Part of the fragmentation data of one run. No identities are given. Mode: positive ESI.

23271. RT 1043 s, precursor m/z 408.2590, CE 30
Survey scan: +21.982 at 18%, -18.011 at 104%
MAJOR (over 25%): m/z 53.4100	80.3144	81.1118	128.0982	198.2611	212.7239

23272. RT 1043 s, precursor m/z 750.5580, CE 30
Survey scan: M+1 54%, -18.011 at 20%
MAJOR (over 25%): m/z 88.1119
MINOR (up to 25%): m/z 79.3250	386.8782

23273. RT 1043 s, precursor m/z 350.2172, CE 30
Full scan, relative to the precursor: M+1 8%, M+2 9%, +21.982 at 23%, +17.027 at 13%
MAJOR (over 25%): m/z 87.9330	228.3002

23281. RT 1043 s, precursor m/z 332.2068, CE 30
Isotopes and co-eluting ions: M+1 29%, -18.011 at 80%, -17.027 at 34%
MAJOR (over 25%): m/z 55.0133	69.6227	88.1119	136.1247

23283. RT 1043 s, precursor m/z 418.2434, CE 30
MAJOR (over 25%): m/z 88.1116	217.8700	231.0945	246.2460

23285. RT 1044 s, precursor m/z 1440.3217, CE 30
MAJOR (over 25%): m/z 184.0732
MINOR (up to 25%): m/z 525.9603

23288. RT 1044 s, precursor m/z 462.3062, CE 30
MAJOR (over 25%): m/z 57.0698	59.0603	69.0699	83.0852	88.1119	97.1011	102.1274	119.0865	322.0954

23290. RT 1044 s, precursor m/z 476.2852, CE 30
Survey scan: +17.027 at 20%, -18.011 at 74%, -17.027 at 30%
MAJOR (over 25%): m/z 54.7461	59.0602	60.4808	60.5230	63.9076	79.6852	88.1122	221.3227

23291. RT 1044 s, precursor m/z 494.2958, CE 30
MAJOR (over 25%): m/z 53.0651	102.1274	311.3043	454.9627

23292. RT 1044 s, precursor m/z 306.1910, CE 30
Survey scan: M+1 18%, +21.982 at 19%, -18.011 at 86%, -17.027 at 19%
MAJOR (over 25%): m/z 70.8515	81.5341	88.6137

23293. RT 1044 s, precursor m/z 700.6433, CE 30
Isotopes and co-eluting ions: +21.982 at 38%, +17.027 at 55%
MAJOR (over 25%): m/z 152.0585	215.2439	356.0286	534.5860

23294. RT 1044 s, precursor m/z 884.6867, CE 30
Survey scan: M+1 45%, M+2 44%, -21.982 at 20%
MAJOR (over 25%): m/z 100.1672	100.8921	161.7076	163.6228	360.3452	794.6146

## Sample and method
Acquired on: Thermo Orbitrap ID-X Tribrid
Study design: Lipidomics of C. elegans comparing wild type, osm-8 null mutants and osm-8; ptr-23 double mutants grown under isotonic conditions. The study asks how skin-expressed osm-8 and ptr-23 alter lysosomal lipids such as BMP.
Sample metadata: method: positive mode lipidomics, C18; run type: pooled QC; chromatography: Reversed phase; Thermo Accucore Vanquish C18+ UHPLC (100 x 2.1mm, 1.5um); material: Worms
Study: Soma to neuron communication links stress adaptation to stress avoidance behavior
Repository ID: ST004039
